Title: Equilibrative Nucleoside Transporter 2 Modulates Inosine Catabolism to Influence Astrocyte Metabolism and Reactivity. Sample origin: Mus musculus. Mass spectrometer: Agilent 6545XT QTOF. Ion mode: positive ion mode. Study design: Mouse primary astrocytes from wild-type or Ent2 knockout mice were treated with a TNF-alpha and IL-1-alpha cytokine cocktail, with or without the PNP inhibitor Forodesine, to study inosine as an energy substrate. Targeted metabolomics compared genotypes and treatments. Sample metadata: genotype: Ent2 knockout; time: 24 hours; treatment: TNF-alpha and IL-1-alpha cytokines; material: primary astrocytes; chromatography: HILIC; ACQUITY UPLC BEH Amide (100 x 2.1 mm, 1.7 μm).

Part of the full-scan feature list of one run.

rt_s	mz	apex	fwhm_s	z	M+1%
129	108.044	3.9e2	4	-	-
129	116.071	3.2e2	4	-	-
129	71.086	2.7e2	5	-	-
130	101.060	7.7e2	21	-	-
130	125.096	5.0e2	14	-	-
130	637.383	3.0e2	2	-	-
130	80.948	7.4e2	13	-	-
130	96.922	7.4e2	11	-	-
130	195.138	3.4e2	6	-	-
130	170.117	2.8e2	5	-	-
131	73.011	1.5e3	5	-	-
131	244.152	3.4e2	6	-	-
131	226.107	3.3e2	6	-	-
131	315.111	1.0e3	5	-	-
131	139.032	7.8e2	4	-	-
131	179.078	5.5e2	4	-	-
131	57.034	5.0e2	9	-	-
131	98.006	4.6e2	5	-	-
131	158.027	3.5e2	5	-	-
131	128.034	3.1e2	2	-	-
132	157.043	1.5e3	5	-	-
132	183.076	1.4e3	5	-	-
132	85.028	1.2e3	11	-	-
132	239.186	9.3e2	7	-	-
132	93.070	9.0e2	19	-	-
132	139.075	6.4e2	25	-	-
132	90.037	6.0e2	5	-	-
132	239.045	6.0e2	4	-	-
132	243.041	5.5e2	5	-	-
132	86.006	4.5e2	4	-	-
132	112.022	4.0e2	4	-	-
132	58.029	3.5e2	3	-	-
132	170.044	1.4e3	5	-	-
132	102.055	1.3e3	6	-	-
132	144.011	8.7e2	6	-	-
132	80.050	5.8e2	6	-	-
132	171.059	5.7e2	6	-	-
132	247.012	3.9e2	2	-	-
132	173.091	2.5e2	4	-	-
133	107.049	1.2e3	7	-	-
133	89.042	1.0e3	8	-	-
133	190.015	6.7e2	8	-	-
133	199.090	6.3e2	8	-	-
133	137.097	5.9e2	17	-	-
133	154.033	4.5e2	7	-	-
133	358.206	4.3e2	2	-	-
133	121.064	3.9e2	12	-	-
133	67.041	3.9e2	3	-	-
133	96.044	3.8e2	3	-	-
133	196.143	3.7e2	4	-	-
133	114.893	3.6e2	8	-	-
133	131.049	1.0e3	6	-	-
133	156.048	8.8e2	7	-	-
133	89.059	3.4e2	3	-	-
133	150.111	2.8e2	5	-	-
133	149.096	2.7e2	7	-	-
133	250.987	2.4e2	3	-	-
134	79.054	1.2e3	9	-	-
134	173.081	4.4e2	8	-	-
134	129.102	4.2e2	20	-	-
134	105.070	3.6e2	4	-	-
134	393.285	3.3e2	7	-	-
134	121.101	8.4e2	22	-	-
134	159.028	7.2e2	12	-	-
134	165.054	3.8e2	14	-	-
134	303.009	3.3e2	3	-	-
134	156.139	3.2e2	3	-	-
135	247.073	8.1e2	12	-	-
135	109.101	6.6e2	23	-	-
135	202.179	6.4e2	46	-	-
135	276.174	4.9e2	9	-	-
135	144.081	4.4e2	6	-	-
135	167.089	3.8e2	6	-	-
135	235.019	3.4e2	3	-	-
135	147.988	1.4e3	5	-	-
136	240.042	1.2e3	4	-	-
136	130.065	6.2e2	5	-	-
136	156.077	6.2e2	5	-	-
136	297.154	4.8e2	7	-	-
136	179.106	3.9e2	9	-	-
136	180.102	3.3e2	16	-	-
136	199.107	2.7e2	4	-	-
136	253.075	1.3e3	4	-	-
136	168.065	1.2e3	4	-	-
136	326.091	7.9e2	11	-	-
136	196.053	5.5e2	4	-	-
136	124.085	4.9e2	45	-	-
136	372.007	4.0e2	2	-	-
136	249.061	3.5e2	2	-	-
136	165.090	3.4e2	4	-	-
136	108.080	3.3e2	3	-	-
136	225.080	3.2e2	3	-	-
136	142.064	2.8e2	3	-	-
137	95.060	1.2e3	5	-	-
137	146.060	9.8e2	7	-	-
137	111.080	8.1e2	7	-	-
137	227.095	5.4e2	6	-	-
137	157.085	4.7e2	12	-	-
137	122.096	4.3e2	19	-	-
137	118.066	4.2e2	9	-	-
137	143.072	3.3e2	3	-	-
137	223.976	8.6e2	21	-	-
137	99.044	8.6e2	36	-	-
137	205.096	6.9e2	7	-	-
137	139.050	5.2e2	20	-	-
137	94.065	4.9e2	8	-	-
137	81.913	4.0e2	15	-	-
137	112.089	3.1e2	3	-	-
138	200.095	1.4e3	13	-	-
138	123.116	4.8e2	25	-	-
138	155.070	4.6e2	19	-	-
138	323.146	3.1e2	6	-	-
139	131.069	3.6e2	7	-	-
139	430.279	3.4e2	2	-	-
139	242.127	1.2e3	14	-	-
139	182.079	7.2e2	10	-	-
139	167.068	3.6e2	10	-	-
139	154.085	3.4e2	9	-	-
139	211.133	3.2e2	5	-	-
139	169.132	2.6e2	4	-	-
140	169.085	7.2e2	23	-	-
140	253.128	5.7e2	6	-	-
140	215.138	4.5e2	5	-	-
141	219.043	6.2e2	5	-	-
141	128.070	5.3e2	43	-	-
141	173.037	4.9e2	4	-	-
141	298.024	4.7e2	3	-	-
141	129.066	4.2e2	4	-	-
141	240.077	1.4e3	4	-	-
141	386.083	1.1e3	9	-	-
141	82.065	8.8e2	43	-	-
141	101.070	8.6e2	4	-	-
141	222.084	8.3e2	5	-	-
141	242.060	5.1e2	3	-	-
141	292.073	4.7e2	11	-	-
141	179.106	3.8e2	7	-	-
141	108.080	3.7e2	4	-	-
141	89.059	3.0e2	7	-	-
142	213.032	1.5e3	4	-	-
142	306.049	1.3e3	4	-	-
142	228.098	1.0e3	5	-	-
142	250.080	9.5e2	4	-	-
142	98.006	9.4e2	5	-	-
142	233.058	8.7e2	5	-	-
142	162.021	8.2e2	5	-	-
142	322.022	7.0e2	5	-	-
142	144.011	5.1e2	4	-	-
142	324.007	4.8e2	5	-	-
142	276.179	4.7e2	9	-	-
142	229.027	4.2e2	3	-	-
142	267.040	4.2e2	4	-	-
142	80.050	3.7e2	7	-	-
142	391.283	3.6e2	14	-	-
142	255.040	3.3e2	3	-	-
142	86.990	3.0e2	4	-	-
142	303.184	1.4e3	9	-	-
142	395.089	1.2e3	9	-	-
142	168.011	1.0e3	4	-	-
142	115.076	7.6e2	43	-	-
142	95.024	6.8e2	7	-	-
142	188.037	6.1e2	4	-	-
142	247.056	5.9e2	4	-	-
142	325.168	5.7e2	4	-	-
142	102.001	5.3e2	4	-	-
142	216.080	4.1e2	4	-	-
142	250.986	3.4e2	8	-	-
142	225.206	2.7e2	4	-	-
143	128.016	1.4e3	5	-	-
143	167.107	7.5e2	44	-	-
143	170.128	6.2e2	3	-	-
143	127.075	5.3e2	21	-	-
143	85.065	4.6e2	19	-	-
143	421.328	4.0e2	18	-	-
143	158.027	3.3e2	4	-	-
143	140.016	3.2e2	3	-	-
143	95.049	2.7e2	3	-	-
143	123.081	1.5e3	45	-	-
143	159.059	1.0e3	4	-	-
143	113.059	8.3e2	29	-	-
143	173.074	7.1e2	3	-	-
143	153.091	5.5e2	22	-	-
143	158.050	4.4e2	3	-	-
143	292.096	4.4e2	8	-	-
143	172.181	4.2e2	17	-	-
143	59.049	3.4e2	4	-	-
144	202.106	1.4e3	5	-	-
144	223.020	1.2e3	5	-	-
144	127.086	8.5e2	4	-	-
144	266.074	8.1e2	7	-	-
144	96.080	7.3e2	44	-	-
144	187.108	1.1e3	4	-	-
144	147.169	8.9e2	18	-	-
144	184.096	7.4e2	5	-	-
144	231.083	6.5e2	5	-	-
144	82.998	5.8e2	28	-	-
144	209.100	4.7e2	5	-	-
144	234.090	3.5e2	12	-	-
144	121.040	2.8e2	5	-	-
145	109.076	7.9e2	13	-	-
145	204.225	5.9e2	17	-	-
145	169.097	5.4e2	5	-	-
145	183.087	5.2e2	4	-	-
145	103.039	4.4e2	8	-	-
145	155.107	3.9e2	24	-	-
145	237.194	3.2e2	10	-	-
145	87.044	5.4e2	5	-	-
145	183.102	5.0e2	42	-	-
145	251.981	4.6e2	20	-	-
145	156.139	4.2e2	3	-	-
145	163.096	3.2e2	4	-	-
146	100.076	9.6e2	4	-	-
146	110.096	9.1e2	20	-	-
146	269.160	4.5e2	2	-	-
146	83.050	3.7e2	8	-	-
146	337.141	3.2e2	4	-	-
146	216.032	1.2e3	3	-	-
146	124.024	4.9e2	24	-	-
146	248.070	4.6e2	2	-	-
146	160.900	4.4e2	9	-	-
146	118.122	3.3e2	10	-	-
147	144.927	1.1e3	7	-	-
147	193.119	8.3e2	8	-	-
147	134.081	5.4e2	7	-	-
147	143.026	5.4e2	5	-	-
147	195.138	3.8e2	13	-	-
147	393.285	3.3e2	3	-	-
147	176.065	3.1e2	5	-	-
147	209.053	6.4e2	4	-	-
147	233.059	4.5e2	2	-	-
147	229.063	4.1e2	7	-	-
147	75.091	3.1e2	9	-	-
147	141.065	2.9e2	3	-	-
148	169.061	6.1e2	4	-	-
148	156.029	4.9e2	4	-	-
149	162.013	7.8e2	3	-	-
149	111.055	3.3e2	7	-	-
149	99.099	4.9e2	21	-	-
149	228.191	4.1e2	20	-	-
149	261.174	3.7e2	10	-	-
149	132.076	3.7e2	2	-	-
150	182.001	4.9e2	12	-	-
150	108.081	3.2e2	3	-	-
150	134.059	1.5e3	4	-	-
150	153.010	1.4e3	4	-	-
150	113.016	1.0e3	2	-	-
150	129.010	8.0e2	5	-	-
150	233.014	6.8e2	10	-	-
150	122.096	4.6e2	23	-	-
150	497.021	4.5e2	3	-	-
150	155.007	4.1e2	4	-	-
150	133.104	3.0e2	3	-	-
151	69.070	8.7e2	9	-	-
151	94.041	6.6e2	4	-	-
151	155.026	6.2e2	4	-	-
151	183.002	6.2e2	3	-	-
151	107.049	5.4e2	3	-	-
151	106.066	5.3e2	10	-	-
151	229.129	5.2e2	10	-	-
151	125.015	5.1e2	4	-	-
151	85.065	4.1e2	12	-	-
151	232.030	3.1e2	4	-	-
151	204.045	1.1e3	3	-	-
151	101.017	7.1e2	2	-	-
151	275.979	6.3e2	7	-	-
151	156.076	4.2e2	5	-	-
151	234.091	3.2e2	2	-	-
152	198.196	9.3e2	18	-	-
152	125.071	9.0e2	20	-	-
152	262.002	8.8e2	5	-	-
152	138.066	1.5e3	4	-	-
152	104.053	9.7e2	10	-	-
152	196.169	3.5e2	17	-	-
153	98.975	1.5e3	28	-	-
153	116.016	1.2e3	4	-	-
153	133.031	1.0e3	10	-	-
153	134.118	4.6e2	8	-	-
153	519.380	4.1e2	11	-	-
153	156.138	3.3e2	4	-	-
153	59.060	1.4e3	8	-	-
153	159.065	1.3e3	11	-	-
153	374.023	1.2e3	3	-	-
153	394.120	8.1e2	3	-	-
153	205.993	5.6e2	3	-	-
153	281.987	4.7e2	11	-	-
153	100.022	4.3e2	4	-	-
153	103.039	4.0e2	2	-	-
153	389.997	4.0e2	2	-	-
153	78.005	3.3e2	6	-	-
154	85.084	1.5e3	18	-	-
154	128.126	4.0e2	18	-	-
154	237.036	4.0e2	2	-	-
154	114.092	3.1e2	2	-	-
154	217.027	1.0e3	3	-	-
154	196.144	6.2e2	23	-	-
154	215.102	4.7e2	8	-	-
154	90.110	3.6e2	20	-	-
155	143.154	4.2e2	22	-	-
155	201.087	1.5e3	3	-	-
155	155.081	5.1e2	2	-	-
155	98.060	3.4e2	6	-	-
155	195.121	3.2e2	3	-	-
156	283.069	1.3e3	2	-	-
156	219.043	1.2e3	5	-	-
156	299.043	6.7e2	2	-	-
156	96.068	6.0e2	8	-	-
156	100.039	5.6e2	4	-	-
156	109.039	3.9e2	3	-	-
156	130.159	1.0e3	39	-	-
156	160.096	6.0e2	4	-	-
156	144.065	4.3e2	9	-	-
156	88.076	3.5e2	4	-	-
157	303.184	1.2e3	4	-	-
157	204.086	3.9e2	3	-	-
157	146.118	3.5e2	8	-	-
157	393.285	3.3e2	11	-	-
157	155.007	2.8e2	3	-	-
157	102.055	1.1e3	11	-	-
157	150.058	6.8e2	11	-	-
157	125.015	2.8e2	2	-	-
158	127.075	5.0e2	18	-	-
158	342.232	4.3e2	7	-	-
158	155.108	3.9e2	8	-	-
158	94.041	3.8e2	3	-	-
158	391.283	3.8e2	15	-	-
158	425.361	4.1e2	12	-	-
158	194.102	3.5e2	4	-	-
158	182.082	3.4e2	4	-	-
158	218.113	3.3e2	6	-	-
158	176.092	3.3e2	6	-	-
158	154.086	2.6e2	4	-	-
159	231.025	5.1e2	42	-	-
159	156.139	4.6e2	8	-	-
159	74.060	4.2e2	9	-	-
159	251.982	3.6e2	19	-	-
159	195.138	3.6e2	14	-	-
159	413.267	3.9e2	5	-	-
159	123.117	3.9e2	10	-	-
159	237.194	3.2e2	17	-	-
159	88.039	2.6e2	11	-	-
160	197.176	7.8e2	3	-	-
160	140.069	6.7e2	11	-	-
160	109.064	6.2e2	13	-	-
160	136.063	6.2e2	12	-	-
160	137.097	4.9e2	15	-	-
160	427.376	4.4e2	12	-	-
160	83.085	3.0e2	3	-	-
160	130.086	7.6e2	12	-	-
160	166.086	3.6e2	3	-	-
161	223.977	7.5e2	14	-	-
161	126.066	7.4e2	8	-	-
161	143.117	7.3e2	13	-	-
161	128.953	7.1e2	7	-	-
161	144.927	4.6e2	5	-	-
161	155.070	4.0e2	14	-	-
161	128.054	3.3e2	2	-	-
161	78.984	3.2e2	8	-	-
161	178.086	1.3e3	9	-	-
161	194.117	8.2e2	46	-	-
161	99.055	7.3e2	3	-	-
161	55.054	7.2e2	4	-	-
161	84.974	5.0e2	3	-	-
162	123.055	1.2e3	5	-	-
162	201.100	9.2e2	14	-	-
162	107.086	4.5e2	13	-	-
162	59.073	3.7e2	4	-	-
162	110.060	3.3e2	6	-	-
162	81.045	6.1e2	4	-	-
164	88.086	5.4e2	2	-	-
164	85.065	3.1e2	3	-	-
164	181.123	3.1e2	11	-	-
164	253.032	3.6e2	5	-	-
164	108.080	3.5e2	9	-	-
164	105.954	3.4e2	10	-	-
165	501.064	1.3e3	6	-	-
165	626.078	7.7e2	5	-	-
165	376.050	6.6e2	7	-	-
165	93.070	6.4e2	8	-	-
165	222.112	6.0e2	13	-	-
165	119.049	5.6e2	7	-	-
165	277.061	5.3e2	9	-	-
165	112.051	3.0e2	3	-	-
165	165.091	2.8e2	5	-	-
165	91.095	4.2e2	3	-	-
165	185.128	4.0e2	3	-	-
165	108.045	3.1e2	3	-	-
166	648.059	6.7e2	7	-	-
166	545.027	5.4e2	9	-	-
166	95.049	5.3e2	8	-	-
166	139.075	4.4e2	5	-	-
166	147.077	4.4e2	5	-	-
166	147.043	4.0e2	6	-	-
166	817.036	3.6e2	8	-	-
166	104.071	1.4e3	15	-	-
166	91.054	9.7e2	8	-	-
166	795.056	8.4e2	8	-	-
166	303.184	5.2e2	2	-	-
166	109.064	4.5e2	7	-	-
166	142.142	3.6e2	7	-	-
167	234.127	7.1e2	2	-	-
167	359.123	4.1e2	9	-	-
